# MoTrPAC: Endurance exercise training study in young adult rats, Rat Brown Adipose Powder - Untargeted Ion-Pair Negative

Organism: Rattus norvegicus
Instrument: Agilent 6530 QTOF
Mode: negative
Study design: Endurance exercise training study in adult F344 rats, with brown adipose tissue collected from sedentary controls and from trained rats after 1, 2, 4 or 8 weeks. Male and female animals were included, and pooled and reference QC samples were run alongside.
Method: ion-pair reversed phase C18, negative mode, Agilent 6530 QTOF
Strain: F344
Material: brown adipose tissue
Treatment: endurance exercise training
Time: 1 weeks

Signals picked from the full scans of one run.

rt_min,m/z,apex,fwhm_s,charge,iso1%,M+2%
15.22,923.654,7.1e3,5,1,43,-
15.22,886.211,6.7e3,5,1,34,-
15.22,161.093,5.6e3,5,-,-,-
15.22,425.258,5.2e3,5,1,35,-
15.22,971.190,4.3e3,5,-,-,-
15.22,540.351,3.9e3,4,-,-,-
15.22,570.323,3.6e3,9,-,-,-
15.22,1056.166,3.5e3,6,-,-,-
15.22,568.324,3.3e3,6,-,-,-
15.22,231.944,3.2e3,13,-,-,-
15.22,383.222,3.0e3,4,-,-,-
15.22,1030.616,2.7e3,5,-,-,-
15.22,692.316,2.5e3,7,-,-,-
15.22,1141.143,2.5e3,4,-,-,-
15.24,604.363,1.1e4,5,1,33,-
15.24,753.291,8.4e3,5,1,38,-
15.24,648.249,7.2e3,4,-,-,-
15.24,543.327,6.3e3,5,-,-,-
15.24,838.269,6.1e3,4,-,-,-
15.24,460.284,6.0e3,6,1,30,-
15.24,549.320,5.5e3,6,1,39,-
15.24,733.227,4.9e3,4,-,-,-
15.24,940.625,4.7e3,4,1,52,-
15.24,684.410,4.6e3,6,1,45,-
15.24,205.083,4.6e3,6,-,-,-
15.24,398.328,4.5e3,5,-,-,-
15.24,386.196,4.5e3,5,-,-,-
15.24,923.249,4.3e3,4,-,-,-
15.24,713.353,4.2e3,4,1,35,-
15.24,673.369,3.5e3,5,1,32,-
15.24,662.368,3.0e3,6,1,44,-
15.24,719.275,2.5e3,4,-,-,-
15.24,414.358,2.2e3,5,-,-,-
15.24,158.119,2.2e3,5,-,-,-
15.26,687.384,1.1e4,5,1,40,-
15.26,924.372,9.1e3,5,1,51,-
15.26,389.309,7.2e3,62,-,-,-
15.26,481.332,6.4e3,3,1,34,-
15.26,469.285,3.4e3,6,-,-,-
15.26,665.340,3.3e3,4,-,-,-
15.26,652.386,2.8e3,4,-,-,-
15.26,772.361,2.6e3,4,-,-,-
15.26,375.250,2.6e3,4,-,-,-
15.27,528.311,1.1e4,4,1,30,-
15.27,973.627,9.5e3,4,1,54,-
15.27,1019.650,9.4e3,4,1,54,20
15.27,622.233,9.4e3,4,1,21,-
15.27,1078.669,9.3e3,5,1,64,-
15.27,707.213,4.9e3,4,-,-,-
15.27,528.474,4.8e3,6,1,30,-
15.27,914.608,4.1e3,4,-,-,-
15.27,792.188,3.5e3,4,-,-,-
15.27,1163.645,3.4e3,3,-,-,-
15.27,513.311,2.8e3,5,-,-,-
15.27,727.414,2.8e3,9,1,48,-
15.27,1041.632,2.7e3,9,1,60,-
15.27,521.308,2.5e3,8,-,-,-
15.29,1032.589,1.1e4,5,1,59,14
15.29,534.282,1.0e4,5,-,-,-
15.29,382.296,6.4e3,5,-,-,-
15.29,515.274,6.3e3,5,-,-,-
15.29,359.220,6.3e3,4,-,-,-
15.29,362.195,6.1e3,5,-,-,-
15.29,806.502,4.5e3,8,-,-,-
15.29,905.565,4.3e3,6,-,-,-
15.29,1117.567,4.2e3,5,1,56,-
15.29,724.302,3.2e3,9,1,41,-
15.29,664.415,3.1e3,5,-,-,-
15.29,352.245,2.6e3,28,-,-,-
15.29,1075.691,2.5e3,4,-,-,-
15.29,956.655,2.3e3,5,-,-,-
15.29,645.319,2.3e3,7,-,-,-
15.31,540.332,6.9e3,6,1,43,-
15.31,143.991,4.5e3,20,-,-,-
15.31,385.271,3.9e3,6,1,40,-
15.31,820.516,3.7e3,8,1,62,-
15.31,437.291,3.6e3,4,-,-,-
15.31,1131.677,3.2e3,6,1,64,-
15.32,455.411,8.3e3,4,-,-,-
15.32,1134.656,6.9e3,5,1,45,24
15.32,807.508,4.0e3,6,1,45,-
15.32,804.536,3.7e3,4,-,-,-
15.32,721.326,3.6e3,7,1,49,-
15.32,904.570,3.2e3,5,-,-,-
15.32,477.392,2.9e3,4,-,-,-
15.32,718.354,2.5e3,8,1,44,-
15.32,353.217,2.2e3,9,-,-,-
15.34,472.232,1.1e4,6,1,29,-
15.34,950.387,7.8e3,6,1,46,16
15.34,982.672,3.5e3,5,1,69,-
15.34,594.341,2.7e3,7,1,40,-
15.34,494.213,2.6e3,5,-,-,-
15.34,979.697,2.3e3,5,1,61,-
15.36,484.365,1.2e4,7,1,31,-
15.36,1004.337,1.1e4,8,1,46,22
15.36,897.231,9.2e3,11,1,46,-
15.36,351.221,6.1e3,6,-,-,-
15.36,982.208,5.6e3,10,1,29,-
15.36,1067.648,5.1e3,5,1,60,17
15.36,487.340,5.1e3,6,1,34,-
